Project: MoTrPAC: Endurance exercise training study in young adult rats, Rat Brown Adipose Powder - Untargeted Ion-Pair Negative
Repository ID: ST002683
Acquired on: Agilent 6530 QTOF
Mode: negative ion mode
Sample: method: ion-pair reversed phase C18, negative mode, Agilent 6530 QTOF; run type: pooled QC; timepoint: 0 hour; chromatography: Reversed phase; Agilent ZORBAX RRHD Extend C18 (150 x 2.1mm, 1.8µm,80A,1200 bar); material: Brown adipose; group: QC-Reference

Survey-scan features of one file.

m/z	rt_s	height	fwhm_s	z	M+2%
445.021	781	2.2e3	31	-	-
555.354	781	1.9e3	4	-	-
602.026	781	1.9e3	4	-	-
385.012	781	1.8e3	16	-	-
544.027	781	1.8e3	25	-	-
541.030	782	4.1e3	38	-	-
539.031	782	3.5e3	36	1	-
451.019	782	2.8e3	11	-	-
421.012	782	2.6e3	45	-	-
785.041	782	2.6e3	11	-	-
433.012	782	2.6e3	12	-	-
381.005	782	2.5e3	21	-	-
642.047	782	2.4e3	11	-	-
767.044	782	2.1e3	14	-	-
568.027	782	2.1e3	15	-	-
375.004	782	1.9e3	30	-	-
377.000	782	1.8e3	22	-	-
1108.095	782	1.8e3	6	-	-
543.031	783	4.2e3	33	-	-
513.020	783	3.7e3	60	-	-
465.017	783	3.6e3	42	-	-
471.012	783	3.4e3	43	-	-
479.020	783	3.3e3	25	-	-
401.006	783	2.7e3	17	-	-
439.015	783	2.5e3	29	-	-
608.040	783	2.0e3	14	-	-
546.035	783	1.9e3	10	-	-
516.024	783	1.8e3	16	-	-
557.032	784	4.2e3	23	1	-
523.022	784	3.7e3	17	-	-
497.022	784	3.6e3	57	1	-
735.037	784	2.8e3	22	-	-
449.016	784	2.6e3	23	-	-
429.023	784	2.3e3	7	-	-
552.033	784	2.3e3	17	-	-
606.044	784	2.0e3	8	-	-
678.044	784	2.0e3	17	-	-
357.001	784	1.9e3	13	-	-
485.016	785	3.5e3	38	-	-
407.011	785	2.6e3	23	-	-
389.007	785	2.5e3	37	-	-
343.260	785	2.5e3	7	-	-
805.041	785	2.0e3	11	-	-
640.039	785	1.9e3	16	-	-
332.182	785	1.9e3	4	-	-
500.015	785	1.9e3	36	-	-
636.034	785	1.9e3	12	-	-
542.334	785	1.8e3	4	-	-
501.022	786	3.9e3	23	-	-
401.338	786	3.8e3	9	-	-
491.015	786	3.7e3	15	-	-
493.021	786	3.3e3	22	-	-
459.010	786	2.8e3	10	-	-
514.027	786	2.0e3	53	-	-
811.043	786	2.0e3	22	-	-
590.032	786	1.9e3	16	-	-
251.096	787	7.2e3	5	-	-
385.271	787	5.0e3	7	-	-
477.019	787	3.8e3	22	-	-
499.022	787	3.7e3	21	-	-
483.015	787	3.6e3	34	-	-
509.026	787	3.1e3	8	-	-
447.021	787	2.4e3	6	-	-
688.036	787	2.0e3	26	-	-
618.032	787	2.0e3	28	-	-
590.039	787	2.0e3	10	-	-
609.033	788	4.7e3	23	1	-
529.025	788	3.9e3	59	-	-
603.030	788	3.7e3	46	-	-
495.023	788	3.5e3	40	-	-
733.036	788	3.0e3	9	-	-
570.027	788	2.3e3	38	-	-
654.047	788	2.2e3	32	-	-
413.010	788	2.1e3	20	-	-
363.007	788	2.1e3	33	-	-
548.028	788	2.0e3	36	-	-
843.047	788	2.0e3	20	-	-
551.029	789	6.1e3	49	-	-
579.025	789	5.8e3	41	-	-
519.024	789	5.5e3	42	-	-
565.028	789	4.6e3	39	-	-
703.040	789	4.1e3	39	-	-
511.022	789	3.8e3	36	-	-
525.027	789	3.5e3	54	-	-
447.011	789	2.7e3	30	-	-
453.009	789	2.7e3	27	-	-
630.035	789	2.3e3	15	-	-
612.034	789	2.2e3	23	-	-
558.328	789	2.1e3	4	-	-
505.015	790	5.1e3	44	-	-
378.154	790	5.0e3	5	-	-
517.016	790	4.0e3	55	1	-
509.016	790	3.4e3	19	-	-
375.180	790	3.1e3	4	-	-
556.029	790	2.2e3	7	-	-
672.038	790	2.1e3	23	-	-
712.033	790	2.0e3	7	-	-
403.010	790	2.0e3	21	-	-
409.004	790	2.0e3	21	-	-
236.105	790	1.9e3	5	-	-
429.015	790	1.8e3	14	-	-
746.042	790	1.8e3	13	-	-
728.044	790	1.7e3	11	-	-
545.029	791	4.3e3	52	-	-
579.034	791	3.9e3	30	-	-
489.016	791	3.0e3	52	-	-
789.038	791	2.9e3	18	-	-
445.009	791	2.8e3	29	-	-
161.914	791	2.7e3	32	-	-
437.011	791	2.3e3	17	-	-
560.037	791	2.2e3	33	-	-
392.997	791	2.1e3	17	-	-
562.037	791	2.0e3	16	-	-
569.025	792	5.9e3	51	-	-
627.032	792	4.9e3	58	-	-
653.039	792	4.7e3	43	-	-
547.029	792	4.4e3	26	-	-
626.035	792	2.6e3	26	-	-
708.041	792	2.2e3	18	-	-
417.004	792	1.9e3	12	-	-
536.022	792	1.8e3	35	-	-
563.025	793	5.3e3	70	-	-
573.031	793	5.1e3	28	-	-
641.036	793	4.5e3	55	-	-
531.022	793	4.1e3	58	1	-
667.039	793	3.9e3	42	1	-
491.009	793	3.9e3	16	-	-
777.044	793	3.2e3	21	-	-
765.045	793	2.9e3	22	-	-
451.009	793	2.6e3	13	-	-
580.034	793	2.5e3	45	-	-
461.011	793	2.5e3	18	-	-
431.014	793	2.3e3	8	-	-
706.043	793	2.2e3	20	-	-
678.034	793	2.2e3	7	-	-
544.033	793	1.8e3	40	-	-
643.032	794	4.6e3	26	-	-
645.036	794	4.6e3	10	-	-
635.037	794	4.0e3	19	1	-
575.024	794	3.9e3	34	-	-
699.032	794	3.7e3	7	-	-
527.024	794	3.5e3	31	-	-
459.005	794	3.0e3	22	-	-
463.011	794	2.8e3	16	-	-
670.047	794	2.3e3	18	-	-
608.033	794	2.3e3	20	-	-
576.036	794	2.2e3	18	-	-
368.998	794	2.1e3	31	-	-
538.015	794	2.0e3	9	-	-
502.020	794	1.9e3	14	-	-
686.041	794	1.9e3	23	-	-
415.007	794	1.8e3	14	-	-
363.001	794	1.8e3	17	-	-
891.055	794	1.8e3	21	-	-
760.042	794	1.7e3	21	-	-
663.036	795	4.3e3	13	-	-
541.020	795	3.8e3	9	-	-
535.021	795	3.8e3	25	-	-
769.042	795	3.1e3	27	-	-
381.003	795	2.9e3	19	-	-
803.044	795	2.8e3	21	-	-
811.047	795	2.8e3	10	-	-
628.036	795	2.7e3	24	-	-
419.006	795	2.7e3	10	-	-
552.023	795	2.2e3	22	-	-
449.009	795	2.1e3	17	-	-
356.997	795	2.0e3	23	-	-
613.026	796	4.4e3	70	-	-
473.010	796	4.3e3	44	-	-
523.014	796	3.8e3	26	-	-
571.033	796	3.7e3	23	-	-
535.015	796	3.7e3	25	-	-
672.052	796	2.7e3	7	-	-
610.035	796	2.6e3	24	-	-
688.041	796	2.5e3	11	-	-
827.049	796	2.4e3	49	-	-
564.030	796	2.2e3	26	-	-
443.013	796	1.9e3	8	-	-
738.042	796	1.9e3	18	-	-
533.024	797	4.3e3	36	-	-
543.022	797	3.7e3	35	-	-
658.047	797	2.7e3	13	-	-
642.039	797	2.6e3	25	-	-
775.042	797	2.5e3	22	-	-
706.053	797	2.1e3	7	-	-
716.047	797	2.0e3	22	-	-
566.031	797	1.9e3	32	-	-
595.028	798	4.9e3	64	1	-
589.028	798	4.8e3	26	1	-
607.033	798	4.4e3	42	-	-
561.028	798	4.4e3	40	-	-
617.032	798	4.2e3	38	-	-
469.013	798	3.0e3	25	-	-
837.052	798	2.7e3	52	-	-
813.047	798	2.6e3	50	-	-
435.010	798	2.4e3	33	-	-
855.051	798	2.4e3	36	-	-
843.056	798	2.4e3	30	-	-
686.031	798	2.4e3	7	-	-
576.030	798	2.4e3	21	-	-
